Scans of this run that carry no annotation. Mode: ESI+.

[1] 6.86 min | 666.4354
666.4382 60
664.4235 6
663.4252 10
645.3588 3
631.4351 3
623.3655 3
587.4082 3
511.3784 3
475.3558 3
443.2650 3
433.7454 3
379.2551 5
375.3125 3
335.2526 4
311.2573 4
311.1869 3
259.1935 4
251.1471 3
233.1140 5
230.0513 3
185.0790 5
184.0738 100
148.0793 3
135.1173 3
125.0023 10
121.0657 3
111.1277 3
104.1114 3

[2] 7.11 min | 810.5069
808.5111 2
468.3123 6
467.3130 28
451.3079 5
450.3560 4
450.3049 33
449.3572 6
449.3037 100
384.1954 2
362.2573 3
184.0738 3

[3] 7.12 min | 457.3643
455.3515 100
454.3428 6
441.3545 8
440.3601 11
440.3242 7
439.3574 39
439.3216 11
438.3539 7
437.3377 12
422.3513 14
421.3502 42
419.3502 5
411.3262 5
393.3180 4
271.2388 4
261.2338 4
260.2104 5
233.1883 4
215.1560 4
197.1321 5
193.1455 5
187.1492 5
173.1351 7
161.1322 4
147.1151 8
135.1158 8
133.0994 7
119.0846 4

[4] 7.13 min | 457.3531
457.3521 100
455.3511 17
441.3587 2
440.3589 2
440.3249 2
439.3563 11
438.3448 3
437.3427 3
422.3468 4
421.3474 10
369.3086 2
365.3179 1
287.2360 2
259.2034 2
251.1618 3
229.1963 2
215.1425 3
203.1086 2
199.1504 2
193.1595 2
191.1371 2
189.1262 2
177.1631 3
175.1456 2
135.1153 1
133.0961 1
119.0856 2
95.0837 2

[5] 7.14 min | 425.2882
425.2892 100
423.3240 9
423.2875 23
409.3043 3
407.3577 10
407.3292 5
391.3679 4
384.1901 5
382.3236 4
381.3163 14
367.3139 3
341.2813 4
339.2626 4
333.2783 3
311.2559 3
289.1830 4
243.1709 3
211.1477 3
203.1821 4
202.1326 4
177.1637 3
175.1109 3
173.1337 4
135.1189 3
121.1016 5
119.0868 3
109.1035 4
95.0846 9

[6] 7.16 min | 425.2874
425.2879 100
423.3672 2
423.3510 2
423.2939 5
409.3142 3
407.3517 3
405.3425 1
391.3543 2
391.3174 2
389.3004 2
381.3140 2
347.2917 2
343.3410 1
340.2749 2
264.2539 1
231.1429 1
211.1400 2
203.1804 2
203.1479 2
189.1625 2
173.0930 1
169.1050 1
161.1331 3
152.1537 2
149.1310 2
135.1158 3
110.1084 1
83.0863 2

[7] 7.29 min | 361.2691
361.2686 100
359.2950 5
359.2422 7
347.2943 5
341.2751 7
335.1728 5
319.2914 6
305.2785 4
285.0324 6
275.2678 4
259.2065 5
249.1856 5
249.0711 10
221.1621 7
221.1417 6
207.1379 6
199.1496 6
196.9775 6
175.1078 4
159.1203 7
149.0939 6
147.1149 16
143.1079 5
121.0990 13
121.0627 5
89.0429 7

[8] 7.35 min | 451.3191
451.3202 100
449.3125 10
448.3544 2
448.3196 2
437.3504 2
435.3934 2
435.3271 5
433.3636 2
431.3600 2
415.3518 2
413.3183 2
407.3322 3
403.3167 2
388.3228 2
341.3317 2
259.1506 2
237.2200 2
187.1512 2
179.1023 4
173.1341 3
170.1043 2
161.0959 3
135.1187 3
133.0661 2
129.0732 2
121.0627 2
111.0820 2
79.0553 2

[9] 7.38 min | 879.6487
879.6473 20
877.5810 5
623.4814 3
499.3372 2
475.3425 2
469.3324 8
463.3047 3
461.3636 7
461.3207 3
459.3416 2
457.3256 3
453.3189 5
452.3246 33
451.3193 100
450.3273 4
449.3332 5
448.3515 7
448.3102 4
447.3522 10
447.3121 10
446.3336 3
440.3304 3
439.3188 10
421.3265 4

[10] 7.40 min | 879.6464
879.6543 16
876.6623 4
876.5962 3
509.3363 5
499.3420 3
469.3313 7
463.3559 4
462.3492 6
461.3652 6
455.2886 4
453.3261 7
452.3246 26
451.3180 100
450.3642 3
449.3495 8
449.3177 7
448.3544 3
447.3386 13
447.3089 5
443.3218 4
442.3400 3
439.3140 7
429.3388 3
419.3137 6
403.3216 4
401.3051 5
391.2849 4
373.2731 3

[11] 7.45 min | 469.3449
469.3422 100
467.3210 16
466.3388 26
454.3390 20
453.3349 64
452.3271 14
451.3205 39
449.3305 14
433.3636 11
433.3138 18
431.3462 16
425.3439 34
423.3288 42
409.3190 11
407.3167 10
343.2231 12
311.2361 15
245.2270 10
205.1172 10
163.0790 14
161.1333 12
144.0884 14
139.0732 14
137.1273 11
125.0947 11
123.1157 13
95.0862 22
83.0845 19

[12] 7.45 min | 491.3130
491.3147 100
489.3584 75
488.4049 4
488.3737 4
488.3355 4
477.3841 4
477.3333 4
474.3709 3
473.4022 5
470.3536 4
452.3529 3
452.3109 5
451.3186 8
450.3159 4
447.3208 7
403.3251 6
353.2606 4
314.2758 5
280.9500 3
261.1726 4
179.0983 4
165.1295 3
158.0791 4
157.0913 4
133.0964 4
123.0452 3
121.0640 3
85.0918 3
